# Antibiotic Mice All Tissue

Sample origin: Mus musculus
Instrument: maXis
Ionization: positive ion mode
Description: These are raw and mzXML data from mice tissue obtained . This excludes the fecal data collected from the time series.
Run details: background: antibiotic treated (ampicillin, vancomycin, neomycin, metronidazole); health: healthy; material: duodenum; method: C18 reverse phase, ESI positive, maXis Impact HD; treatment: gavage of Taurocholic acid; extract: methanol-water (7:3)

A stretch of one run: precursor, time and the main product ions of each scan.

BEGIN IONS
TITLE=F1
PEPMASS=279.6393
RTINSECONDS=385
95.0806 63
104.1043 665
112.9877 232
121.0815 48
124.9979 333
130.9970 70
136.9255 166
149.0081 94
154.9416 69
162.9373 50
163.0125 172
165.0197 72
181.0093 55
184.0700 999
185.0682 57
190.9520 75
198.9620 129
210.9659 73
216.9751 249
226.0098 112
228.9722 92
234.9816 51
END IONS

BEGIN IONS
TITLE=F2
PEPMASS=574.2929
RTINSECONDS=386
93.0664 61
98.9822 163
109.1002 71
120.0711 67
121.0967 55
155.0063 107
173.1267 55
184.0668 222
186.0721 59
206.0492 75
241.0900 68
267.1008 76
298.1166 57
313.2658 999
314.2686 365
335.1505 76
370.2328 59
394.2481 56
502.3084 63
534.2737 56
END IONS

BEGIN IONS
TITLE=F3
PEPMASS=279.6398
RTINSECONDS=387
104.1049 623
112.9883 375
124.9960 264
130.9973 280
136.9269 134
149.0071 77
154.9366 256
162.9438 137
166.0598 126
172.9483 96
180.9514 132
184.0679 999
185.0667 96
190.9576 113
192.9477 89
198.9588 259
216.9704 317
226.0102 76
228.9749 136
246.9834 77
259.0324 86
271.1122 81
END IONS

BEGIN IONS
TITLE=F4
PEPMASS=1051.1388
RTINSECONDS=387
104.1050 122
313.2621 53
357.1285 39
454.2753 50
478.2826 145
502.3214 56
520.3243 999
521.3268 417
522.3303 109
542.1544 43
542.3044 250
543.3257 87
544.3235 292
545.3245 73
566.3039 119
568.2820 50
568.3290 94
569.3246 114
966.8732 43
1039.6389 193
1040.6449 138
1041.6833 53
END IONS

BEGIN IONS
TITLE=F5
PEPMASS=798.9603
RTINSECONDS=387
86.0962 49
104.1042 798
184.0331 52
483.2380 54
520.3232 511
521.3376 55
542.3056 999
543.3186 140
544.3300 205
566.3026 201
567.3182 64
606.4321 52
618.3082 51
623.3665 48
780.2241 74
END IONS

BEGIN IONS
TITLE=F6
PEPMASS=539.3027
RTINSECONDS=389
86.0941 26
104.1047 588
105.1083 15
124.9912 12
146.9778 76
184.0716 87
313.2704 13
314.2599 14
337.2088 12
337.2675 65
346.2427 13
359.2479 13
439.2124 18
450.2196 14
473.1653 12
483.1135 12
483.2390 999
484.2380 26
502.2549 16
502.3206 38
506.1949 19
510.2538 19
END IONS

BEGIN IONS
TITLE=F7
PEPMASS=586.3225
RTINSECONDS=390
86.0577 27
95.0850 24
104.1020 22
110.0584 27
122.0581 157
140.0675 134
141.0700 32
158.0780 447
159.0843 45
176.0883 213
177.0928 41
189.1591 21
194.0969 34
220.0312 123
276.0584 29
294.0651 51
313.2664 999
314.2693 133
514.2794 24
515.2861 27
532.2914 90
533.3033 43
END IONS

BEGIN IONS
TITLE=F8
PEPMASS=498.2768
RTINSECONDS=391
85.1010 22
86.0991 33
88.0381 79
95.0835 26
98.9847 152
104.1051 42
109.1011 36
123.1146 36
155.0116 98
173.0207 108
184.0693 339
185.0748 27
239.2341 63
257.2424 48
280.2617 104
313.2705 999
314.2744 161
315.2747 51
326.2656 117
327.2761 40
337.2601 29
393.2065 22
END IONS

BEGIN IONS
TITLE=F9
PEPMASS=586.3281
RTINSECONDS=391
109.1009 24
110.0587 22
122.0585 186
123.0583 25
129.0995 24
140.0670 164
141.0703 41
158.0793 437
159.0844 40
176.0888 240
220.0344 192
239.2278 28
276.0603 68
294.0690 46
313.2686 999
314.2360 36
314.2734 253
315.2765 33
514.2932 84
515.2928 42
532.2996 108
533.2977 38
END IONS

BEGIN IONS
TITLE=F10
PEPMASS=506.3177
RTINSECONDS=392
86.0954 17
95.0828 19
98.9829 38
104.1063 197
105.1085 17
109.1007 11
123.1159 14
124.9984 68
147.1154 10
155.0085 30
173.0172 16
184.0707 999
185.0736 31
258.1107 15
325.2706 20
337.2707 129
END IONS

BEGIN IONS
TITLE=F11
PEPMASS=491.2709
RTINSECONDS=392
86.0987 42
95.0859 113
97.0663 52
98.9841 318
104.1055 88
109.1073 44
123.1037 41
133.1034 75
136.0755 41
137.1381 45
155.0094 170
165.1300 44
184.0704 999
219.0052 41
228.1219 42
285.1224 46
337.2125 45
337.2762 104
END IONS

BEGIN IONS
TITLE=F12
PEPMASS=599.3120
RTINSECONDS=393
81.0675 40
89.0704 34
98.9810 79
109.1027 66
123.0407 38
149.1246 41
155.0067 204
184.0665 37
188.0889 84
197.1266 45
200.0934 42
201.1023 59
211.2112 35
220.0333 37
242.1469 75
243.1329 60
265.2469 39
268.2248 44
339.2296 40
339.2845 999
340.2829 273
341.2911 42
END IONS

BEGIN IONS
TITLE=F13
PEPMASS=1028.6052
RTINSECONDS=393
104.1059 98
136.0782 29
184.0708 326
229.1062 25
313.2686 56
339.2794 61
454.2811 43
455.3012 36
459.2439 168
460.2503 31
480.2643 30
496.2635 25
496.3366 180
497.3434 74
498.3421 24
518.3143 999
519.3198 269
520.2731 43
520.3306 328
521.2805 39
521.3334 143
1013.6638 26
END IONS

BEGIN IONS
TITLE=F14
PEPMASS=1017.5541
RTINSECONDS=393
104.1058 85
184.0708 866
185.0711 65
337.2747 127
338.2697 27
459.2402 95
460.2469 30
478.3316 29
496.3329 999
497.3372 272
498.3393 47
502.3150 37
508.3339 44
518.3152 640
519.3190 219
520.2687 37
520.3326 812
521.3380 194
522.3415 46
1013.6428 75
1014.6555 59
1015.6642 290
END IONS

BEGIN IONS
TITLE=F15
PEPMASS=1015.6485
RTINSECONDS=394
86.0982 43
104.1037 43
184.0681 719
185.0698 51
313.2696 31
337.2648 32
454.2869 72
455.2812 67
459.2393 135
460.2419 37
496.3289 808
497.3323 205
498.3290 49
502.3119 41
518.3113 999
519.3134 265
520.3273 730
521.3268 193
522.3305 30
599.4296 30
1013.6417 188
1015.6496 322
END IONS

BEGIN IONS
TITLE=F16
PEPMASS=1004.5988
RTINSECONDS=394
104.1047 16
120.0781 20
184.0692 999
185.0690 42
258.1091 12
313.2644 36
454.2796 20
455.2984 12
478.3176 47
490.3134 12
496.3293 656
497.3331 193
498.3380 28
506.3530 17
508.3234 67
509.3309 13
518.3101 35
546.3445 31
547.3380 21
547.3721 15
548.3315 14
1002.6776 13
END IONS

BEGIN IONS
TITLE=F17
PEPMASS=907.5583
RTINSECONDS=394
216.0565 26
282.2729 27
313.2663 479
314.2706 101
315.2720 10
393.2299 50
436.2731 242
437.2760 58
454.2833 999
455.2861 225
456.2903 45
END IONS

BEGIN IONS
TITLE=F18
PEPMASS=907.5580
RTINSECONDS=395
216.0578 22
282.2728 24
313.2658 398
314.2693 86
393.2314 43
436.2715 208
437.2759 51
454.2820 999
455.2853 223
456.2859 33
END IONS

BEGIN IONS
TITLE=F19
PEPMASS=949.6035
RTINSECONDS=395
184.0687 819
185.0722 45
313.2647 18
454.2802 17
478.3193 25
496.3284 999
497.3323 241
498.2439 10
498.3377 46
END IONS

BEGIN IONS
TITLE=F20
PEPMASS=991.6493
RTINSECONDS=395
86.0938 12
104.1038 17
184.0684 940
185.0735 55
198.0859 11
313.2662 16
454.2788 29
478.3204 31
496.3287 999
497.2636 10
497.3332 239
498.3395 55
499.2924 12
510.3401 25
518.3124 12
542.3167 16
679.3887 12
991.6515 203
END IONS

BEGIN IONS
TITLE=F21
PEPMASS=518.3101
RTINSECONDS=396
86.0955 45
104.1048 175
109.0994 11
124.9975 42
146.9785 212
184.0694 999
185.0719 30
240.0933 11
257.2427 21
258.0984 14
313.2678 135
314.2681 46
337.2663 11
459.2403 69
460.2362 15
END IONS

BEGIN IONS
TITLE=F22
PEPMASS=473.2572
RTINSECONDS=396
84.0451 32
120.9622 118
136.9267 38
145.9953 58
155.0093 26
173.0759 30
176.9855 27
194.9989 148
223.0103 34
313.2641 260
314.2700 35
335.2480 40
353.2607 42
382.9740 41
415.2116 191
433.2239 999
434.2203 57
446.2077 30
449.1900 93
450.1990 33
458.2524 28
467.1967 87
END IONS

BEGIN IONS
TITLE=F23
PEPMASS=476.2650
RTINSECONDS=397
81.0693 85
103.0754 61
123.1109 93
146.0016 73
154.9339 85
164.0052 84
176.9879 96
194.9986 364
196.0032 56
228.9743 114
239.2275 59
257.2434 56
313.2673 694
314.2656 93
337.2753 91
339.2873 133
353.2631 77
415.2070 108
433.2239 999
434.2252 280
435.2183 62
476.2681 75
END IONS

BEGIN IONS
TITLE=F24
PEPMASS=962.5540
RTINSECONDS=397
104.1068 95
184.0711 177
216.0552 57
263.1355 45
282.2708 60
313.2240 69
313.2696 551
314.2769 157
339.2812 467
340.2871 143
393.2301 73
436.2813 238
437.2902 94
454.2818 999
455.2872 195
459.2346 62
480.2966 110
481.2866 49
497.3364 49
508.3237 94
518.2733 51
592.3141 72
END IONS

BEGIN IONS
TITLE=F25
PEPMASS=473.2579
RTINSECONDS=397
120.9579 50
123.0222 52
134.0279 45
155.0803 39
159.0918 52
194.9983 59
205.0816 46
282.8963 45
313.2655 286
353.2524 57
415.2096 93
433.2197 999
434.2285 41
END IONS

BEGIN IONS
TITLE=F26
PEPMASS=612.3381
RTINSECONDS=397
97.0640 30
112.0742 33
122.0589 132
140.0662 165
149.1333 31
158.0771 529
159.0757 31
167.1233 30
169.1362 38
176.0607 32
176.0879 307
183.1007 29
184.0778 34
220.0356 114
220.1418 30
261.1634 29
276.0589 37
294.0666 118
339.2811 999
340.2867 171
540.2877 55
558.3094 37
END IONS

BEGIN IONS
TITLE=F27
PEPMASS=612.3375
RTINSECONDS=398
86.0573 43
86.0963 39
95.0845 44
122.0575 97
140.0678 195
158.0771 466
159.0780 33
176.0877 319
177.0872 34
183.1108 48
220.0333 190
276.0603 31
277.0698 41
294.0653 104
308.2871 37
339.2820 999
340.2844 215
341.2868 50
540.2899 78
541.2885 31
558.3070 103
559.3206 52
END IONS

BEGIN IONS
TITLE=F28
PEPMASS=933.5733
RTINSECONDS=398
91.8591 64
120.0780 64
184.0698 102
216.0625 63
229.0995 59
241.1311 57
303.2084 61
313.2650 135
314.2728 116
316.1869 59
339.2815 999
340.2854 436
341.2842 66
436.2672 173
437.2752 62
454.2766 472
455.2801 97
480.2946 364
481.3103 74
496.3376 150
497.3514 72
518.3032 237
END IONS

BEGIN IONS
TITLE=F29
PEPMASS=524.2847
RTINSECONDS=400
86.0929 114
98.9819 179
104.1038 327
121.0948 53
124.9987 62
155.0041 124
163.0083 111
173.0124 151
184.0656 856
185.0744 160
186.0694 52
226.9328 60
265.2482 104
307.2653 55
339.2778 999
340.2871 193
352.2757 106
354.2802 57
435.1478 70
478.3092 102
479.3207 63
496.3212 82
END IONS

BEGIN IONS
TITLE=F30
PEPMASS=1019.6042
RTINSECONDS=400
104.1049 147
184.0685 100
185.0663 11
459.2310 18
478.3147 40
496.3260 999
497.3289 307
498.3308 34
518.3079 81
519.3110 79
520.3255 90
521.3311 27
599.4292 13
991.6548 11
1014.6439 11
1015.6544 42
1016.6359 24
END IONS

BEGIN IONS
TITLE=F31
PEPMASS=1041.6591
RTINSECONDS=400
104.1034 118
184.0690 81
478.3192 33
496.3258 999
497.3280 322
498.2843 12
498.3366 53
510.3426 19
511.3512 11
518.3086 43
528.3268 24
544.3275 17
545.3209 14
546.2444 19
546.3401 802
547.3423 261
548.3481 59
560.3539 14
599.4208 35
600.4225 14
649.4500 25
1041.6592 379
END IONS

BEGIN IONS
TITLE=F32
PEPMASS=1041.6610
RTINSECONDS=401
86.0941 23
104.1058 120
184.0716 134
185.0716 40
478.3129 67
479.3118 29
488.2490 36
496.3263 999
497.3294 265
498.3383 58
510.3435 24
518.3048 140
519.3149 39
544.3425 29
545.3272 21
546.3398 881
547.3436 238
548.3461 29
560.3528 27
600.4218 17
649.4380 21
1041.6627 349
END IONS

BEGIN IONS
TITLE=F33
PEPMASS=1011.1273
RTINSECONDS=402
104.1059 162
184.0702 34
459.2345 31
477.1910 15
480.2552 15
480.2984 60
496.3295 999
497.2613 15
497.3316 264
498.3348 68
499.3445 19
518.3091 724
519.3122 162
520.3146 25
522.3426 58
525.3034 15
534.3425 30
543.3133 17
544.2899 17
544.3369 21
599.4264 22
991.6629 31
END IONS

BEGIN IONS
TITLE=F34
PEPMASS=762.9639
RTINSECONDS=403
104.1044 999
105.1074 42
184.0683 284
185.0704 90
249.1189 53
339.2835 71
459.2173 45
459.2539 64
480.2839 47
496.3210 375
497.3267 206
498.3292 82
515.3210 48
518.3069 529
519.3162 133
758.5587 58
END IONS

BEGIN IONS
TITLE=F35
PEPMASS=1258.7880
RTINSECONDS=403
104.1048 63
184.0662 122
480.2961 327
481.3417 56
496.3318 999
497.3267 264
498.3263 65
503.3066 57
518.3126 300
522.3372 180
523.3350 71
524.3479 66
991.6473 52
993.6545 96
1013.6328 105
1014.5745 50
1017.6688 95
1040.6686 63
END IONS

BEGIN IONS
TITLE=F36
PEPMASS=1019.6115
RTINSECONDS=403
104.1046 128
184.0694 669
185.0723 24
478.3141 31
479.3201 17
496.3286 999
497.3296 301
498.3337 44
504.3346 20
510.3480 23
511.3443 12
518.3105 32
519.3082 30
520.3231 48
521.3326 19
522.3441 635
523.3480 217
524.3550 47
544.3222 19
625.4446 24
1015.6241 15
1017.6671 237
END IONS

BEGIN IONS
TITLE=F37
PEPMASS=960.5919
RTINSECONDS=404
216.0581 21
308.2862 18
339.2811 307
340.2850 66
419.2462 31
420.2502 10
462.2880 180
463.2913 48
480.2976 999
481.3008 285
482.3046 53
END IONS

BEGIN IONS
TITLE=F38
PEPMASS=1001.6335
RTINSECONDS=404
184.0689 531
185.0724 32
339.2790 11
480.2969 58
496.3318 14
504.3307 14
518.3126 47
519.3136 22
520.3249 29
521.3279 11
522.3439 999
523.3470 261
524.3500 52
END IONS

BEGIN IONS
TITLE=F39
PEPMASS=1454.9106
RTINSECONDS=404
184.0848 15
216.0614 14
480.2327 17
480.2966 270
481.3008 67
496.1887 23
496.3285 999
497.3322 237
498.3388 73
499.3226 16
502.2422 20
502.2702 26
522.3410 130
523.3475 50
959.5915 46
960.5765 24
975.6091 205
976.6131 126
977.6386 37
991.6555 18
1001.6446 17
1017.5807 14
END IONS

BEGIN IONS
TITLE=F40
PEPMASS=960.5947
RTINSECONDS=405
184.0689 123
216.0595 27
308.2872 24
339.2819 405
340.2867 82
419.2469 52
438.2895 18
462.2892 193
463.2930 57
480.2987 999
481.3024 236
482.3077 53
496.3302 11
522.3453 139
523.3477 43
END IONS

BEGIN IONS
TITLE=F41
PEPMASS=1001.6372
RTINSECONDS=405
104.1065 22
184.0264 13
184.0698 793
185.0702 37
258.1096 11
339.2793 20
459.2446 13
462.2731 11
480.2969 49
496.3235 27
504.3384 19
518.3126 138
519.2559 11
519.3160 43
520.3291 59
521.3350 19
522.3457 999
523.2868 12
523.3483 270
524.2502 15
524.3442 59
544.3381 12
END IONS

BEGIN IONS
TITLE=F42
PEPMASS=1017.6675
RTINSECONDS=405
104.1054 81
184.0331 37
184.0703 999
185.0737 72
284.2917 42
339.2846 69
420.2717 35
438.2450 41
438.2923 232
439.2913 59
479.3223 42
480.3004 74
496.3289 889
497.3382 298
498.3312 61
520.3187 65
522.3477 778
523.3464 279
524.3483 41
540.3549 114
544.3281 57
1017.6716 393
END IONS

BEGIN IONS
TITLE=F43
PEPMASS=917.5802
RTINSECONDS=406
155.0077 25
184.0735 19
216.0601 55
266.2775 70
284.2910 38
308.2887 36
339.2815 472
340.2851 127
341.2837 24
419.2462 40
420.2838 36
437.3430 19
438.2889 570
439.2937 114
440.2953 23
462.2883 210
463.2913 68
480.2980 999
481.3004 290
482.3134 63
483.3221 21
496.3362 17
END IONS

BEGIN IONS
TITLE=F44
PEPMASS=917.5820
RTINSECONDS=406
104.1065 49
155.0096 48
198.0504 64
266.2780 110
284.2861 104
313.2741 57
339.2838 444
340.2882 124
395.2563 49
419.2452 62
420.2765 111
438.1981 50
438.2870 784
439.2924 187
440.2943 44
462.2872 201
463.2959 156
480.2402 80
480.2990 999
481.3049 306
496.3340 85
518.3091 65
END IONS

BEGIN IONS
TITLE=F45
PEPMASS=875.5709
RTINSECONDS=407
84.0380 26
86.0983 35
144.0789 31
155.0111 58
166.0721 30
184.0657 98
184.1012 28
215.0641 30
266.2748 189
275.1171 27
284.2925 141
285.2855 41
343.1638 27
420.2828 103
421.2569 29
438.2889 999
439.2414 28
439.2887 215
440.3032 33
459.2439 35
518.2973 32
600.3400 26
END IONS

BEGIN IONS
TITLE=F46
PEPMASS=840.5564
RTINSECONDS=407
86.0932 39
87.0937 24
104.1049 136
146.9784 122
184.0654 33
266.2849 24
420.2757 29
438.2908 53
459.2352 39
483.2482 79
484.2401 31
485.2543 383
486.2577 66
487.2735 36
518.3117 31
542.3129 142
543.3095 70
544.2629 64
544.3265 999
545.3245 301
546.3467 96
561.3363 24
END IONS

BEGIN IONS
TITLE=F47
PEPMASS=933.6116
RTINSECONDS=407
104.0943 26
120.0818 20
129.0982 17
136.0784 16
184.0699 239
215.1343 25
231.0840 15
243.1008 18
313.2436 21
313.2782 21
339.2820 16
395.2149 16
478.3134 43
480.3070 22
481.2652 17
496.3277 999
497.2603 22
497.3336 323
498.3365 72
518.2924 37
518.3351 37
930.5139 21
END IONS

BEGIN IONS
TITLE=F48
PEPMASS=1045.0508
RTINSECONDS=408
104.1065 44
175.1118 29
246.1531 48
317.1849 72
431.2238 46
488.2472 156
489.2523 44
496.3254 55
518.3101 76
520.3258 27
522.2769 30
522.3464 999
523.3456 233
524.2888 32
524.3558 75
525.3538 36
544.3316 88
545.3401 51
559.2904 88
625.4396 86
801.4050 28
1041.6676 86
END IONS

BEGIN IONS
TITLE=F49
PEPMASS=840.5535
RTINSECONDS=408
104.0819 36
104.1041 240
105.1079 78
136.0765 32
184.0736 105
185.1256 40
217.1466 41
223.1066 38
228.0425 34
233.1606 35
313.2592 40
438.2861 37
485.1973 31
485.2509 346
486.2611 163
524.3638 38
529.2251 33
544.3297 999
545.3286 450
547.3339 39
577.5145 31
802.4368 36
END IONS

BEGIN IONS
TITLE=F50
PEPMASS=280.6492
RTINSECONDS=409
95.0844 133
104.1046 415
112.9892 241
124.9955 280
130.9963 86
136.9259 218
149.0073 107
162.9410 89
172.9511 128
180.9551 122
184.0669 999
190.9591 243
192.9538 126
198.9616 156
207.9983 77
210.9603 74
216.9740 217
228.9731 150
240.0192 92
240.0958 80
254.9885 108
264.2694 96
END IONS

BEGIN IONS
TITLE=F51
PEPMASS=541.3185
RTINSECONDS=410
86.0952 27
104.1046 620
105.1086 29
146.9807 32
184.0667 20
240.0954 14
339.2847 65
475.1982 27
485.2534 999
486.2572 61
504.2643 15
504.3347 88
505.2628 11
505.3370 25
541.3182 38
END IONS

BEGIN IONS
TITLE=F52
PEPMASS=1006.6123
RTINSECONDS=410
104.1061 55
184.0680 107
185.0730 11
482.3452 38
483.3543 18
504.3329 23
522.3428 999
523.3452 326
524.3466 87
525.3481 15
END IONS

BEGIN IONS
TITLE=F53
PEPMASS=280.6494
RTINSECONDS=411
86.0918 120
104.1051 598
112.9902 159
124.9970 161
136.9267 172
149.0072 183
149.1317 51
162.9416 62
172.9435 76
180.9505 122
184.0699 999
185.0753 96
190.9514 130
192.9522 74
198.9671 169
210.9647 55
216.9721 212
224.0963 54
228.9698 130
246.9824 121
252.2606 50
264.2656 95
END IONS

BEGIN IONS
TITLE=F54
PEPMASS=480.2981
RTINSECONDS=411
86.0939 98
95.0813 24
98.9807 45
104.1051 704
105.1057 17
109.0988 17
124.9984 318
135.1189 19
155.0071 28
166.0568 26
167.0583 24
173.0225 29
181.0205 91
184.0703 999
185.0695 34
216.0584 24
240.0918 39
308.2864 50
309.2911 23
339.2817 195
340.2264 20
340.2832 107
END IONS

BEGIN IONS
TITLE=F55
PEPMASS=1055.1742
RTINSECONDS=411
104.1046 117
121.0721 24
184.0471 22
184.0675 35
281.2483 23
333.2727 25
502.2977 26
518.3129 23
522.2656 54
522.3448 999
523.3456 300
524.3561 124
536.3504 28
536.3926 27
544.2794 53
544.3263 456
545.3200 132
546.3412 23
1043.6804 313
1044.6901 172
1045.6956 50
1046.7214 25
END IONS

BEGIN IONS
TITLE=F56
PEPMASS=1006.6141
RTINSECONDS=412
104.1042 147
184.0700 139
185.0730 12
480.3362 78
481.3355 80
482.3516 185
483.3524 33
484.3531 14
496.3254 11
504.3361 29
518.3245 23
519.3220 16
522.3442 999
523.2693 23
523.3478 339
524.3523 95
525.3417 13
544.3255 37
1001.6823 14
1002.6767 26
1003.6924 35
1004.6967 26
END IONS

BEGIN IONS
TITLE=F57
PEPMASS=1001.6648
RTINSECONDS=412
86.0951 15
104.0822 13
104.1054 142
105.1075 14
147.0766 13
184.0685 70
185.0685 14
258.1022 20
480.3342 543
481.3388 151
482.3485 137
483.3428 47
496.3320 19
504.3270 16
518.3134 34
520.3265 28
522.3439 999
523.3491 210
524.3541 42
544.3247 38
625.4426 14
1001.6706 143
END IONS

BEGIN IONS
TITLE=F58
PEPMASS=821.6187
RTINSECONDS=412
104.1065 175
111.0769 19
184.0693 381
185.0750 25
187.0686 21
214.1149 20
229.1199 19
258.1102 21
337.2737 23
373.1763 22
392.1404 19
443.2449 29
485.2498 33
502.3191 64
504.0860 21
504.3286 49
518.3235 31
522.2401 23
522.3458 999
523.3495 288
524.3420 44
544.3198 21
END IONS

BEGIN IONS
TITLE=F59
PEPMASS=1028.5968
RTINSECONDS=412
104.1035 180
184.0699 78
186.1129 28
217.1253 41
268.1193 26
414.2136 28
480.3329 47
485.2456 39
486.2555 49
496.3362 42
502.3089 80
504.3206 30
510.3391 64
511.3543 28
522.3412 392
523.3484 138
528.2815 33
544.2491 54
544.3240 999
545.3277 276
546.3266 96
1024.6527 42
END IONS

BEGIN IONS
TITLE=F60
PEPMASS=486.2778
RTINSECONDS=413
95.0863 45
97.0995 45
98.9825 335
104.1045 87
120.0838 39
124.9966 117
155.0058 133
156.0125 75
173.0170 131
175.1095 47
176.9913 61
182.1134 42
184.0690 181
185.0770 91
186.0774 41
188.0912 48
211.0306 60
215.1398 40
239.2300 57
313.2679 999
314.2667 342
463.2332 48
END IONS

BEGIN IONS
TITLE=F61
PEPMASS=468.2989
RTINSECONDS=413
80.9753 27
95.0840 94
97.0991 44
98.9824 233
109.0986 62
113.0016 31
124.0142 40
137.1308 55
140.0644 29
155.0060 209
173.0201 78
184.0675 36
216.0549 30
292.2902 33
293.2962 85
296.2872 350
297.2911 189
311.2943 51
327.2346 62
327.2816 999
328.2838 308
329.2858 52
END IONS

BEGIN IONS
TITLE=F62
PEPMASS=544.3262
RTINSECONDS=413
85.0292 42
86.0966 40
95.0778 33
97.1000 32
104.1024 578
111.1159 35
124.1209 34
146.9782 497
176.9947 30
184.0697 410
228.9752 56
339.2790 220
340.2232 33
340.2883 113
481.2146 33
483.2489 64
485.2525 999
486.1467 31
486.2558 232
487.2609 79
504.3392 36
544.3317 43
END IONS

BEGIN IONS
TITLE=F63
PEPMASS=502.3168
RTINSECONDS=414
86.0991 137
104.1038 689
105.1112 56
109.0984 118
124.9893 46
132.0849 50
136.9299 73
146.9787 186
159.0766 76
184.0741 62
257.2399 52
313.2663 320
314.2474 51
339.9829 51
365.3115 56
399.2205 62
443.1070 62
443.1853 81
443.2469 999
444.2483 321
445.2546 186
502.3158 51
END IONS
